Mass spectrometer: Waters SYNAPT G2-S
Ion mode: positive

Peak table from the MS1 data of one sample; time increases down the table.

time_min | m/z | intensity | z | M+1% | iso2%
5.01 | 628.4987 | 2.4e2 | - | - | -
5.07 | 349.1814 | 5.4e2 | - | - | -
5.07 | 312.3615 | 4.3e2 | - | - | -
5.07 | 353.2469 | 3.9e2 | - | - | -
5.07 | 341.3522 | 3.1e2 | - | - | -
5.07 | 268.2997 | 3.0e2 | - | - | -
5.07 | 808.7378 | 2.9e2 | - | - | -
5.07 | 284.0263 | 2.8e2 | - | - | -
5.07 | 135.0816 | 2.2e2 | - | - | -
5.15 | 639.2953 | 7.4e2 | - | - | -
5.15 | 371.2262 | 6.6e2 | - | - | -
5.15 | 324.9868 | 5.8e2 | - | - | -
5.15 | 121.0399 | 3.3e2 | - | - | -
5.15 | 251.1746 | 2.9e2 | - | - | -
5.20 | 326.9650 | 7.3e2 | - | - | -
5.20 | 297.2180 | 6.9e2 | - | - | -
5.20 | 210.1566 | 5.9e2 | - | - | -
5.20 | 476.3061 | 5.2e2 | - | - | -
5.20 | 316.2123 | 4.6e2 | - | - | -
5.20 | 271.1511 | 4.1e2 | - | - | -
5.20 | 371.1008 | 4.0e2 | - | - | -
5.20 | 281.1873 | 3.7e2 | - | - | -
5.20 | 623.3055 | 3.6e2 | - | - | -
5.20 | 305.1853 | 2.8e2 | - | - | -
5.20 | 268.9786 | 2.8e2 | - | - | -
5.20 | 283.2616 | 2.7e2 | - | - | -
5.20 | 237.0783 | 2.7e2 | - | - | -
5.28 | 368.4247 | 6.7e2 | - | - | -
5.28 | 218.9888 | 6.7e2 | - | - | -
5.28 | 693.1782 | 5.3e2 | - | - | -
5.28 | 241.2725 | 4.3e2 | - | - | -
5.28 | 723.5077 | 3.9e2 | - | - | -
5.28 | 208.1324 | 3.0e2 | - | - | -
5.34 | 803.2333 | 8.0e2 | 1 | 71 | -
5.34 | 782.1451 | 6.0e2 | - | - | -
5.34 | 710.2011 | 5.9e2 | - | - | -
5.34 | 608.3868 | 4.3e2 | - | - | -
5.34 | 354.2832 | 4.0e2 | - | - | -
5.34 | 335.1240 | 3.4e2 | - | - | -
5.34 | 717.3681 | 3.1e2 | - | - | -
5.34 | 230.1546 | 2.7e2 | - | - | -
5.40 | 621.2961 | 6.2e2 | - | - | -
5.40 | 252.1697 | 4.7e2 | - | - | -
5.40 | 780.1378 | 4.3e2 | - | - | -
5.40 | 824.7641 | 3.4e2 | - | - | -
5.40 | 153.0909 | 3.2e2 | - | - | -
5.40 | 311.2032 | 2.7e2 | - | - | -
5.40 | 696.4396 | 2.3e2 | - | - | -
5.48 | 413.2654 | 5.8e2 | - | - | -
5.48 | 138.0549 | 5.7e2 | - | - | -
5.48 | 447.2500 | 4.3e2 | - | - | -
5.48 | 708.1297 | 3.4e2 | - | - | -
5.54 | 721.3504 | 5.3e2 | - | - | -
5.54 | 318.2782 | 2.6e2 | - | - | -
5.54 | 602.3385 | 2.4e2 | - | - | -
5.54 | 129.1019 | 2.2e2 | - | - | -
5.62 | 348.3243 | 7.7e2 | - | - | -
5.62 | 375.2140 | 5.6e2 | - | - | -
5.62 | 289.1402 | 4.6e2 | - | - | -
5.62 | 613.1733 | 4.5e2 | - | - | -
5.62 | 315.1751 | 4.4e2 | - | - | -
5.62 | 399.2453 | 3.7e2 | - | - | -
5.62 | 225.1964 | 3.6e2 | - | - | -
5.62 | 379.1946 | 3.0e2 | - | - | -
5.68 | 327.3806 | 5.0e2 | - | - | -
5.68 | 710.2103 | 4.7e2 | - | - | -
5.68 | 290.1755 | 4.0e2 | - | - | -
5.68 | 103.0760 | 3.1e2 | - | - | -
5.75 | 411.3095 | 6.9e2 | - | - | -
5.75 | 227.1817 | 5.0e2 | - | - | -
5.75 | 612.1712 | 4.9e2 | - | - | -
5.75 | 309.1881 | 4.4e2 | - | - | -
5.75 | 457.2675 | 4.1e2 | - | - | -
5.75 | 142.0350 | 4.0e2 | - | - | -
5.75 | 489.3156 | 3.6e2 | - | - | -
5.75 | 351.0999 | 3.5e2 | - | - | -
5.75 | 430.2420 | 2.4e2 | - | - | -
5.75 | 423.2187 | 2.3e2 | - | - | -
5.81 | 581.3124 | 8.6e2 | - | - | -
5.81 | 425.3257 | 7.0e2 | - | - | -
5.81 | 426.3214 | 6.1e2 | - | - | -
5.81 | 229.1543 | 5.7e2 | - | - | -
5.81 | 170.1305 | 5.6e2 | - | - | -
5.81 | 148.0974 | 3.7e2 | - | - | -
5.87 | 453.2075 | 8.9e2 | - | - | -
5.87 | 592.3235 | 7.5e2 | - | - | -
5.87 | 223.2170 | 4.6e2 | - | - | -
5.87 | 195.1571 | 4.6e2 | - | - | -
5.87 | 445.2914 | 3.6e2 | - | - | -
5.87 | 262.1788 | 3.1e2 | - | - | -
5.87 | 431.2736 | 3.0e2 | - | - | -
5.87 | 527.2413 | 2.3e2 | - | - | -
5.95 | 120.9827 | 8.7e2 | - | - | -
5.95 | 429.2393 | 7.5e2 | - | - | -
5.95 | 726.2295 | 7.0e2 | - | - | -
5.95 | 209.1660 | 6.5e2 | - | - | -
5.95 | 610.3356 | 6.0e2 | - | - | -
5.95 | 267.9667 | 5.5e2 | - | - | -
5.95 | 595.2821 | 4.7e2 | - | - | -
5.95 | 497.2335 | 4.4e2 | - | - | -
